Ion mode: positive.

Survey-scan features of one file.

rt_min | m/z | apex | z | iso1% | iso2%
17.73 | 1317.574 | 1.6e1 | - | - | -
17.74 | 660.583 | 6.1e1 | - | - | -
17.74 | 802.727 | 6.0e1 | - | - | -
17.74 | 673.835 | 5.8e1 | - | - | -
17.74 | 554.527 | 5.4e1 | - | - | -
17.74 | 588.501 | 4.4e1 | - | - | -
17.74 | 603.516 | 3.8e1 | - | - | -
17.74 | 714.624 | 3.3e1 | - | - | -
17.74 | 631.536 | 3.2e1 | - | - | -
17.74 | 558.457 | 2.6e1 | - | - | -
17.74 | 612.487 | 2.0e1 | - | - | -
17.75 | 580.544 | 7.5e1 | - | - | -
17.75 | 526.495 | 4.6e1 | - | - | -
17.75 | 533.440 | 2.1e1 | - | - | -
17.75 | 659.589 | 2.0e1 | - | - | -
17.76 | 618.552 | 7.2e1 | - | - | -
17.76 | 566.521 | 7.1e1 | - | - | -
17.76 | 638.611 | 6.7e1 | - | - | -
17.76 | 552.507 | 6.5e1 | - | - | -
17.76 | 540.510 | 5.3e1 | - | - | -
17.76 | 602.517 | 5.3e1 | - | - | -
17.76 | 538.500 | 4.9e1 | - | - | -
17.76 | 565.506 | 4.5e1 | - | - | -
17.76 | 615.509 | 3.6e1 | - | - | -
17.76 | 617.547 | 2.8e1 | - | - | -
17.76 | 1045.702 | 2.6e1 | - | - | -
17.76 | 671.569 | 2.0e1 | - | - | -
17.76 | 712.851 | 1.3e1 | - | - | -
17.77 | 632.557 | 6.9e1 | - | - | -
17.77 | 562.494 | 5.0e1 | - | - | -
17.77 | 680.655 | 4.3e1 | - | - | -
17.77 | 560.475 | 4.1e1 | - | - | -
17.77 | 273.160 | 4.1e1 | - | - | -
17.77 | 684.587 | 3.2e1 | - | - | -
17.77 | 494.437 | 2.3e1 | - | - | -
17.78 | 604.527 | 7.1e1 | - | - | -
17.78 | 662.608 | 6.8e1 | - | - | -
17.78 | 568.546 | 5.2e1 | - | - | -
17.78 | 554.511 | 5.2e1 | - | - | -
17.78 | 616.534 | 4.5e1 | - | - | -
17.78 | 548.483 | 4.1e1 | - | - | -
17.78 | 663.592 | 3.4e1 | - | - | -
17.78 | 581.547 | 3.4e1 | - | - | -
17.78 | 587.479 | 3.3e1 | - | - | -
17.78 | 611.595 | 3.1e1 | - | - | -
17.78 | 598.466 | 2.0e1 | - | - | -
17.78 | 480.417 | 1.7e1 | - | - | -
17.78 | 652.614 | 5.5e1 | - | - | -
17.78 | 129.992 | 4.0e1 | - | - | -
17.78 | 546.466 | 2.5e1 | - | - | -
17.79 | 650.602 | 7.2e1 | - | - | -
17.79 | 644.563 | 4.5e1 | - | - | -
17.79 | 601.498 | 3.4e1 | - | - | -
17.79 | 556.545 | 3.2e1 | - | - | -
17.79 | 229.134 | 2.9e1 | - | - | -
17.79 | 504.423 | 2.1e1 | - | - | -
17.80 | 692.644 | 3.5e1 | - | - | -
17.81 | 105.961 | 5.5e1 | - | - | -
17.82 | 304.877 | 7.5e1 | - | - | -
17.82 | 312.881 | 5.2e1 | - | - | -
17.82 | 449.238 | 4.2e1 | - | - | -
17.83 | 102.513 | 5.8e1 | - | - | -
17.83 | 117.967 | 5.6e1 | - | - | -
17.83 | 215.881 | 2.9e1 | - | - | -
17.83 | 195.991 | 2.0e1 | - | - | -
17.83 | 183.963 | 5.2e1 | - | - | -
17.83 | 138.979 | 4.7e1 | - | - | -
17.84 | 358.797 | 5.6e1 | - | - | -
17.84 | 137.967 | 3.9e1 | - | - | -
17.86 | 125.967 | 3.6e1 | - | - | -
17.86 | 130.010 | 2.7e1 | - | - | -
17.86 | 163.993 | 2.1e1 | - | - | -
17.86 | 475.695 | 2.0e1 | - | - | -
17.88 | 254.909 | 7.4e1 | - | - | -
17.88 | 353.818 | 4.9e1 | - | - | -
17.88 | 114.971 | 3.5e1 | - | - | -
17.88 | 131.933 | 7.3e1 | - | - | -
17.88 | 413.722 | 3.7e1 | - | - | -
17.88 | 446.691 | 2.7e1 | - | - | -
17.89 | 174.953 | 4.6e1 | - | - | -
17.89 | 293.849 | 3.3e1 | - | - | -
17.89 | 217.856 | 2.4e1 | - | - | -
17.89 | 112.522 | 1.2e1 | - | - | -
17.90 | 214.882 | 2.0e1 | - | - | -
17.90 | 129.954 | 1.8e1 | - | - | -
17.91 | 145.934 | 4.4e1 | - | - | -
17.91 | 151.954 | 1.6e1 | - | - | -
17.91 | 109.024 | 1.4e1 | - | - | -
17.92 | 110.525 | 3.2e1 | - | - | -
17.94 | 408.770 | 5.2e1 | - | - | -
17.94 | 131.974 | 2.8e1 | - | - | -
17.94 | 169.978 | 7.0e1 | - | - | -
17.94 | 453.760 | 5.7e1 | - | - | -
17.94 | 183.983 | 3.0e1 | - | - | -
17.94 | 256.882 | 2.8e1 | - | - | -
17.95 | 112.962 | 5.5e1 | - | - | -
17.95 | 149.953 | 3.7e1 | - | - | -
17.95 | 136.463 | 1.4e1 | - | - | -
17.95 | 180.989 | 1.3e1 | - | - | -
17.96 | 147.971 | 7.4e1 | - | - | -
17.96 | 171.996 | 6.8e1 | - | - | -
17.96 | 139.966 | 5.9e1 | - | - | -
17.97 | 114.973 | 6.2e1 | - | - | -
17.97 | 127.967 | 2.1e1 | - | - | -
17.97 | 153.004 | 1.8e1 | - | - | -
17.98 | 246.857 | 6.2e1 | - | - | -
17.98 | 172.954 | 1.6e1 | - | - | -
17.98 | 336.835 | 1.2e1 | - | - | -
17.99 | 241.882 | 6.9e1 | - | - | -
17.99 | 114.971 | 6.7e1 | - | - | -
17.99 | 108.967 | 1.2e1 | - | - | -
17.99 | 199.981 | 1.8e1 | - | - | -
17.99 | 140.998 | 1.4e1 | - | - | -
18.00 | 157.999 | 2.2e1 | - | - | -
18.00 | 133.974 | 1.7e1 | - | - | -
18.01 | 102.018 | 2.2e1 | - | - | -
18.01 | 451.764 | 1.9e1 | - | - | -
18.01 | 134.476 | 1.2e1 | - | - | -
18.02 | 287.876 | 6.1e1 | - | - | -
18.02 | 165.449 | 3.6e1 | - | - | -
18.02 | 112.020 | 2.8e1 | - | - | -
18.02 | 385.807 | 2.5e1 | - | - | -
18.02 | 139.003 | 1.3e1 | - | - | -
18.03 | 125.473 | 1.8e1 | - | - | -
18.04 | 414.723 | 4.2e1 | - | - | -
18.04 | 185.961 | 3.5e1 | - | - | -
18.04 | 129.963 | 1.8e1 | - | - | -
18.04 | 130.014 | 1.6e1 | - | - | -
18.05 | 310.836 | 4.3e1 | - | - | -
18.05 | 117.936 | 1.9e1 | - | - | -
18.07 | 159.969 | 7.3e1 | - | - | -
18.07 | 144.983 | 2.7e1 | - | - | -
18.08 | 117.941 | 3.0e1 | - | - | -
18.08 | 131.970 | 2.3e1 | - | - | -
18.08 | 185.914 | 1.6e1 | - | - | -
18.09 | 287.881 | 7.3e1 | - | - | -
18.09 | 136.467 | 1.6e1 | - | - | -
18.10 | 193.919 | 7.2e1 | - | - | -
18.10 | 350.864 | 1.5e1 | - | - | -
18.10 | 293.835 | 5.3e1 | - | - | -
18.10 | 408.773 | 3.6e1 | - | - | -
18.11 | 334.858 | 5.9e1 | - | - | -
18.11 | 223.906 | 2.4e1 | - | - | -
18.11 | 415.742 | 2.2e1 | - | - | -
18.11 | 318.772 | 1.9e1 | - | - | -
18.12 | 263.858 | 3.3e1 | - | - | -
18.13 | 139.968 | 7.3e1 | - | - | -
18.13 | 338.829 | 3.7e1 | - | - | -
18.13 | 131.977 | 2.1e1 | - | - | -
18.14 | 247.861 | 1.5e1 | - | - | -
18.15 | 165.446 | 3.0e1 | - | - | -
18.15 | 100.511 | 1.7e1 | - | - | -
18.16 | 169.976 | 1.6e1 | - | - | -
18.16 | 303.875 | 2.4e1 | - | - | -
18.17 | 112.962 | 3.7e1 | - | - | -
18.17 | 126.975 | 2.7e1 | - | - | -
18.17 | 275.874 | 2.5e1 | - | - | -
18.18 | 287.875 | 7.0e1 | - | - | -
18.18 | 410.749 | 2.3e1 | - | - | -
18.18 | 184.983 | 1.8e1 | - | - | -
18.18 | 158.005 | 1.7e1 | - | - | -
18.19 | 143.965 | 5.1e1 | - | - | -
18.19 | 171.995 | 2.9e1 | - | - | -
18.19 | 184.976 | 2.2e1 | - | - | -
18.20 | 244.864 | 1.6e1 | - | - | -
18.20 | 453.756 | 1.5e1 | - | - | -
18.21 | 131.974 | 1.4e1 | - | - | -
18.24 | 304.874 | 1.9e1 | - | - | -
18.24 | 318.785 | 1.4e1 | - | - | -
18.25 | 115.971 | 3.6e1 | - | - | -
18.26 | 287.879 | 5.5e1 | - | - | -
18.27 | 263.853 | 3.2e1 | - | - | -
18.27 | 310.835 | 2.5e1 | - | - | -
18.28 | 334.866 | 1.6e1 | - | - | -
18.28 | 140.954 | 1.5e1 | - | - | -
18.28 | 171.997 | 1.4e1 | - | - | -
18.32 | 141.002 | 1.3e1 | - | - | -
18.32 | 234.938 | 2.7e1 | - | - | -
18.32 | 158.004 | 1.7e1 | - | - | -
18.33 | 293.833 | 2.3e1 | - | - | -
18.33 | 149.956 | 1.7e1 | - | - | -
18.33 | 184.984 | 1.5e1 | - | - | -
18.35 | 142.964 | 6.4e1 | - | - | -
18.38 | 363.773 | 2.0e1 | - | - | -
18.38 | 135.947 | 1.4e1 | - | - | -
18.39 | 143.961 | 4.9e1 | - | - | -
18.39 | 145.933 | 3.5e1 | - | - | -
18.40 | 115.972 | 1.8e1 | - | - | -
18.41 | 193.919 | 3.8e1 | - | - | -
18.42 | 156.966 | 1.2e1 | - | - | -
18.43 | 114.973 | 3.8e1 | - | - | -
18.44 | 263.850 | 2.5e1 | - | - | -
18.46 | 408.764 | 2.5e1 | - | - | -
18.47 | 100.942 | 1.3e1 | - | - | -
18.48 | 276.885 | 1.8e1 | - | - | -
18.49 | 275.880 | 1.3e1 | - | - | -
18.51 | 258.876 | 5.6e1 | - | - | -
18.54 | 114.970 | 2.9e1 | - | - | -
18.56 | 111.974 | 1.7e1 | - | - | -
18.56 | 293.841 | 1.3e1 | - | - | -
